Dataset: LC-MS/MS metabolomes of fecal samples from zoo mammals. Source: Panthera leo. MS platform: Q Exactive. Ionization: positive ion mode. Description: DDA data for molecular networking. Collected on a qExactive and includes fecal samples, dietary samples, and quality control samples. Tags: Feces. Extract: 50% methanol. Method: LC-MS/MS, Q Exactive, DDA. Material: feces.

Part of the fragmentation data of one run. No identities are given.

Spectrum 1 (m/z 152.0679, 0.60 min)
VS [> 70 %]: [134.0600]
S [30–70 %]: [152.0704]
M [10–30 %]: [82.9449]
W [≤ 10 %]: [124.0757 128.0194]

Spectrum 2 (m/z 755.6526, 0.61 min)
VS [> 70 %]: [169.9859]
S [30–70 %]: [285.9024 287.8993]
M [10–30 %]: [80.9479 112.8957 227.9451 345.8586]
W [≤ 10 %]: [96.9219 114.8932 229.9417]

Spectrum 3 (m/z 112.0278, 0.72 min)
VS [> 70 %]: [84.0149 93.0202]
M [10–30 %]: [56.9651 75.0097]
W [≤ 10 %]: [57.0338 70.0288 90.0150]

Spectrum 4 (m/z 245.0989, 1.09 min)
VS [> 70 %]: [245.0995]
S [30–70 %]: [164.9846]
M [10–30 %]: [214.9399 221.0104]
W [≤ 10 %]: [158.9807 170.9142 188.9246 196.9297 203.0003 222.0131]

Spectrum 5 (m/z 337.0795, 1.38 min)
VS [> 70 %]: [219.0540 237.0644]
M [10–30 %]: [164.9843]
W [≤ 10 %]: [149.0120 163.0283 201.0338 218.9955 319.0707]

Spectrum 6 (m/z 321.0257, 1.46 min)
VS [> 70 %]: [221.0106]
M [10–30 %]: [203.0004 221.0867 229.0184 246.9789]
W [≤ 10 %]: [203.0764 211.0078 228.9686]

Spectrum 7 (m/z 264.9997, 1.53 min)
VS [> 70 %]: [164.9845]
M [10–30 %]: [219.0537 237.0643]
W [≤ 10 %]: [191.0494 209.0600 235.0760 246.9903 247.0754]

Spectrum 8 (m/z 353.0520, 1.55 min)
VS [> 70 %]: [235.0257]
S [30–70 %]: [135.0232 153.0338]
M [10–30 %]: [253.0354 253.0486]
W [≤ 10 %]: [179.0000 222.0184 223.0751]

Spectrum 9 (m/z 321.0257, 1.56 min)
VS [> 70 %]: [221.0106]
S [30–70 %]: [221.0868]
M [10–30 %]: [190.9999 203.0002 203.0760 229.0184]
W [≤ 10 %]: [228.9685 246.9794]

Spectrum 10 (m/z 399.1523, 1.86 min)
VS [> 70 %]: [219.0539 237.0644]
W [≤ 10 %]: [163.0276]

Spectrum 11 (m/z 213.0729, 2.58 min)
VS [> 70 %]: [149.0121 213.0732]
S [30–70 %]: [131.0016]
M [10–30 %]: [112.9909 131.9298 149.9404 167.0229]
W [≤ 10 %]: [56.9650 147.9451 148.9687 172.0275]

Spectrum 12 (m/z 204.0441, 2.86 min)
VS [> 70 %]: [163.0179]
S [30–70 %]: [145.0076 181.0286]
M [10–30 %]: [121.9578]
W [≤ 10 %]: [139.9820 151.0182]

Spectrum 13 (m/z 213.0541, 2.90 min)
VS [> 70 %]: [149.9404]
S [30–70 %]: [131.9298 149.0121]
M [10–30 %]: [131.0016]
W [≤ 10 %]: [167.0226 167.9509 172.9564]

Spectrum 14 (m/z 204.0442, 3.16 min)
VS [> 70 %]: [163.0178]
S [30–70 %]: [145.0075 181.0286]
M [10–30 %]: [121.9578]
W [≤ 10 %]: [133.0076 139.9821 151.0181]

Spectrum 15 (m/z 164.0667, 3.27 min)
VS [> 70 %]: [100.0243]
M [10–30 %]: [82.0138 115.0866 118.0349 121.9578 123.0402 149.0121]
W [≤ 10 %]: [105.0335 123.9548 131.0016 141.0507]

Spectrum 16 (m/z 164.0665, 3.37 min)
VS [> 70 %]: [100.0243]
S [30–70 %]: [118.0349]
M [10–30 %]: [82.0138 105.0334 115.0866 121.9579 123.0401]
W [≤ 10 %]: [123.9547 141.0505 149.0121]

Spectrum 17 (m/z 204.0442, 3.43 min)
VS [> 70 %]: [163.0178]
S [30–70 %]: [145.0076 181.0286]
M [10–30 %]: [121.9579]
W [≤ 10 %]: [133.0077 139.9817 151.0181 162.0307]

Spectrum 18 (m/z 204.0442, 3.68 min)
VS [> 70 %]: [163.0179]
S [30–70 %]: [145.0076 181.0286]
M [10–30 %]: [121.9579]
W [≤ 10 %]: [133.0074 139.9821 151.0183]

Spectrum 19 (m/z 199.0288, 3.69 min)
VS [> 70 %]: [125.0026 158.0029]
S [30–70 %]: [106.9919 176.0134]
M [10–30 %]: [74.0964 115.9641]
W [≤ 10 %]: [71.0493 97.0076 100.0757 130.0082 136.1201 148.0182 180.1104]

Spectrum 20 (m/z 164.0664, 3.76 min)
VS [> 70 %]: [100.0243]
M [10–30 %]: [82.0138 115.0866 118.0349 121.9578 123.0401]
W [≤ 10 %]: [105.0335 123.9548 141.0510 149.0122]

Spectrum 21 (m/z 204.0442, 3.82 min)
VS [> 70 %]: [163.0178]
S [30–70 %]: [145.0075 181.0287]
M [10–30 %]: [121.9578]
W [≤ 10 %]: [133.0076 139.9681 139.9817 151.0181 162.0306]

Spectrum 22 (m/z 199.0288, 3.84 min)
VS [> 70 %]: [125.0025 158.0028]
S [30–70 %]: [106.9919 176.0135]
M [10–30 %]: [74.0964 115.9643]
W [≤ 10 %]: [97.0076 100.0756 148.0179]

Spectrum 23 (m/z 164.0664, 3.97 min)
VS [> 70 %]: [100.0243]
S [30–70 %]: [118.0349]
M [10–30 %]: [82.0138 115.0866 121.9579 123.0402 149.0122]
W [≤ 10 %]: [105.0335 123.9548 141.0507]

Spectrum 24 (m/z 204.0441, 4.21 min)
VS [> 70 %]: [163.0179]
S [30–70 %]: [145.0076 181.0286]
M [10–30 %]: [121.9579]
W [≤ 10 %]: [133.0076 139.9818 151.0183 162.0307]

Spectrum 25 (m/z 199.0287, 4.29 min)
VS [> 70 %]: [125.0025 158.0029]
S [30–70 %]: [106.9919 176.0133]
M [10–30 %]: [74.0965 115.9642]
W [≤ 10 %]: [97.0076 100.0758 128.9512 130.0080 148.0184]

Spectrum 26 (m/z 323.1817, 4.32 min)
VS [> 70 %]: [323.1824]
M [10–30 %]: [219.1491]
W [≤ 10 %]: [126.0219 146.0969 149.0129 209.0599 245.0799 259.0858 277.0964]

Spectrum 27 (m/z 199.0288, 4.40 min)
VS [> 70 %]: [125.0025 158.0029]
S [30–70 %]: [106.9919 176.0134]
M [10–30 %]: [74.0964 115.9641]
W [≤ 10 %]: [97.0076 128.9509 130.0077 148.0183]

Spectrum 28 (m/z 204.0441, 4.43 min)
VS [> 70 %]: [163.0177]
S [30–70 %]: [121.9578 145.0076 181.0286]
W [≤ 10 %]: [133.0079 139.9693 139.9818 151.0181 162.0311]

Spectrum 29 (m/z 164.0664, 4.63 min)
VS [> 70 %]: [100.0243]
S [30–70 %]: [118.0349]
M [10–30 %]: [82.0138 115.0866 123.0402 149.0122]
W [≤ 10 %]: [105.0335 121.9579 123.9548 131.0016 141.0509]

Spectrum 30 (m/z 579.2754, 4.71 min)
VS [> 70 %]: [556.2614]
S [30–70 %]: [538.2526]
M [10–30 %]: [520.2437]
W [≤ 10 %]: [579.2793]

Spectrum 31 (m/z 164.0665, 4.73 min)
VS [> 70 %]: [100.0243]
S [30–70 %]: [118.0349]
M [10–30 %]: [82.0137 115.0866 123.0401]
W [≤ 10 %]: [105.0335 121.9578 123.9546 141.0506 149.0121]

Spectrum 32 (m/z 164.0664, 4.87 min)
VS [> 70 %]: [100.0243]
S [30–70 %]: [118.0349]
M [10–30 %]: [82.0138 115.0866 123.0402]
W [≤ 10 %]: [105.0335 121.9578 123.9547 141.0508 149.0121]

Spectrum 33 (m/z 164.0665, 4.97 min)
VS [> 70 %]: [100.0243]
S [30–70 %]: [118.0349]
M [10–30 %]: [82.0138 115.0866 123.0402 149.0122]
W [≤ 10 %]: [105.0335 121.9578 123.9549 131.0015 141.0509]

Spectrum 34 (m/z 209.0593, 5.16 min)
VS [> 70 %]: [84.9597]
S [30–70 %]: [125.9862 135.0232 209.0599]
M [10–30 %]: [102.9702 123.0232 143.9968 153.0338 173.0390]
W [≤ 10 %]: [117.9596 125.9536 133.0074 161.0389 191.0487]

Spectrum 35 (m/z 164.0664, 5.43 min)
VS [> 70 %]: [100.0243]
S [30–70 %]: [118.0349]
M [10–30 %]: [82.0138 115.0866 123.0402]
W [≤ 10 %]: [105.0335 121.9578 123.9548 141.0507 149.0122]

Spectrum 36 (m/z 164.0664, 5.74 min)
VS [> 70 %]: [100.0242]
S [30–70 %]: [118.0349]
M [10–30 %]: [82.0137 115.0866 123.0402]
W [≤ 10 %]: [105.0334 121.9577 123.9547 141.0508 149.0120]

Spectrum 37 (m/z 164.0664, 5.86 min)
VS [> 70 %]: [100.0243]
S [30–70 %]: [118.0349]
M [10–30 %]: [82.0138 115.0866 123.0402]
W [≤ 10 %]: [105.0335 121.9577 141.0508 149.0121]

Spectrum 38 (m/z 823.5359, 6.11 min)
VS [> 70 %]: [431.2450 449.2568]
S [30–70 %]: [413.2365 467.2664]
W [≤ 10 %]: [395.2251 472.2739 494.8346]

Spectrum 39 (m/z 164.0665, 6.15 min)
VS [> 70 %]: [100.0243]
S [30–70 %]: [118.0349]
M [10–30 %]: [82.0138 115.0866 123.0402]
W [≤ 10 %]: [105.0335 121.9579 141.0508 149.0122]

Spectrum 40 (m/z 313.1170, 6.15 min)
VS [> 70 %]: [217.0496]
S [30–70 %]: [199.0389 272.2582]
M [10–30 %]: [84.9596 235.0601 240.0654]
W [≤ 10 %]: [226.2529 277.2151]

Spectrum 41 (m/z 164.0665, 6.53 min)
VS [> 70 %]: [100.0243]
S [30–70 %]: [118.0349]
M [10–30 %]: [82.0137 115.0866 123.0403]
W [≤ 10 %]: [105.0335 121.9579 141.0510 149.0123]

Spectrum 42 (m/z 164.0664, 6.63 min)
VS [> 70 %]: [100.0243]
S [30–70 %]: [118.0348]
M [10–30 %]: [82.0138 115.0865 123.0402]
W [≤ 10 %]: [105.0335 141.0509 149.0122]

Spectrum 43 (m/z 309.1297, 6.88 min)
VS [> 70 %]: [309.1305]
S [30–70 %]: [220.9066]
M [10–30 %]: [202.8958 221.9063]
W [≤ 10 %]: [51.0192 59.0495 122.0319 137.0689 193.1212 203.8954 204.8943 225.8450 238.9163 239.9150 243.9225 244.9223 246.0292]

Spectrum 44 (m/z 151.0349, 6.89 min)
VS [> 70 %]: [111.0202 119.0635]
S [30–70 %]: [88.0042 97.0095 108.0564 113.0710 128.0193]
M [10–30 %]: [87.0040 96.0205 100.0243 105.0259 113.9639 115.9642 133.9744]
W [≤ 10 %]: [78.9991 82.0138 109.9588 110.0200 110.0582 118.0349 119.0367 138.9800]

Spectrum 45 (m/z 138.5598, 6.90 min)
VS [> 70 %]: [56.9651]
M [10–30 %]: [113.0414 128.9507]
W [≤ 10 %]: [55.9348 72.9372 97.9914 104.0361 113.9638 121.0395]

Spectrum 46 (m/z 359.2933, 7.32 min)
VS [> 70 %]: [135.1169 149.1322]
S [30–70 %]: [81.0700 95.0854 107.0854 109.1011 121.1016 163.1483 195.1380 221.9961]
M [10–30 %]: [93.0700 167.1069 175.1486 177.1272 181.1216 203.9864 209.1533 217.0502 249.1860 253.8622 263.1997 317.2093]

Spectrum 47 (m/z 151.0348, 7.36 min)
VS [> 70 %]: [88.0042 111.0202]
S [30–70 %]: [97.0095 119.0635]
M [10–30 %]: [87.0040 100.0242 108.0562 113.0709 113.9635 115.9641 128.0190 133.9748 138.9799]
W [≤ 10 %]: [78.9988 96.0205 99.0130 105.0259 110.0200 118.0348 120.0252 131.0724 131.9743]

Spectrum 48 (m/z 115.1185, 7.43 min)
VS [> 70 %]: [58.0654]
S [30–70 %]: [87.0917]
M [10–30 %]: [56.0498]

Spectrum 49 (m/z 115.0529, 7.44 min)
VS [> 70 %]: [58.0654]
S [30–70 %]: [87.0917]
M [10–30 %]: [56.0498]

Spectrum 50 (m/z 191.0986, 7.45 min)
VS [> 70 %]: [105.9630]
S [30–70 %]: [149.9530]
M [10–30 %]: [128.0195 140.9511 149.0232 167.9636]
W [≤ 10 %]: [108.9043 135.1167]

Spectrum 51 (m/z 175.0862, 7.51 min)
VS [> 70 %]: [152.0706]
M [10–30 %]: [143.0654 151.9406 161.0760]
W [≤ 10 %]: [132.0806 133.9303]

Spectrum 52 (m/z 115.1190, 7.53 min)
VS [> 70 %]: [58.0654]
S [30–70 %]: [87.0916]
M [10–30 %]: [56.0498]

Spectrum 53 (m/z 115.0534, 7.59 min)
VS [> 70 %]: [58.0654 87.0916]
M [10–30 %]: [56.0498]

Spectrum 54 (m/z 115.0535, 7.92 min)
VS [> 70 %]: [58.0654]
S [30–70 %]: [87.0917]
M [10–30 %]: [56.0498]

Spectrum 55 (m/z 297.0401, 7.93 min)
VS [> 70 %]: [113.0709 215.0112]
S [30–70 %]: [171.0214 187.0163 228.0196 233.0217]
M [10–30 %]: [189.0319 201.0719 256.0379 274.0244]
W [≤ 10 %]: [205.0272 212.0478 229.0266 230.0353 256.2631]

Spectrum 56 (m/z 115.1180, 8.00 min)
VS [> 70 %]: [58.0654]
S [30–70 %]: [87.0916]
M [10–30 %]: [56.0498]

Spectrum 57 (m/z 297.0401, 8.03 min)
VS [> 70 %]: [113.0710 215.0112]
S [30–70 %]: [171.0215 187.0164 228.0197 233.0217]
M [10–30 %]: [189.0320 201.0717 205.0268 256.0378 274.0249]
W [≤ 10 %]: [212.0475]

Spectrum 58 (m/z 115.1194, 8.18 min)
VS [> 70 %]: [58.0654]
S [30–70 %]: [87.0917]
M [10–30 %]: [56.0498]

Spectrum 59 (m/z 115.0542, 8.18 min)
VS [> 70 %]: [58.0654]
S [30–70 %]: [87.0916]
M [10–30 %]: [56.0498]

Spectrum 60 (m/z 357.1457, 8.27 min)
VS [> 70 %]: [357.1465]
S [30–70 %]: [80.9479 113.0707]
M [10–30 %]: [91.0578 95.0853 140.0789]

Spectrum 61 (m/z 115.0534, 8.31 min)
VS [> 70 %]: [58.0654]
S [30–70 %]: [87.0916]
M [10–30 %]: [56.0498]

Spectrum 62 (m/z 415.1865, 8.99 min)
VS [> 70 %]: [116.0528 172.1155]
M [10–30 %]: [57.0703 59.9906]
W [≤ 10 %]: [160.1242 246.7495 273.1561 415.1885]

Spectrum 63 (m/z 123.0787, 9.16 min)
VS [> 70 %]: [82.0525]
W [≤ 10 %]: [123.0789]
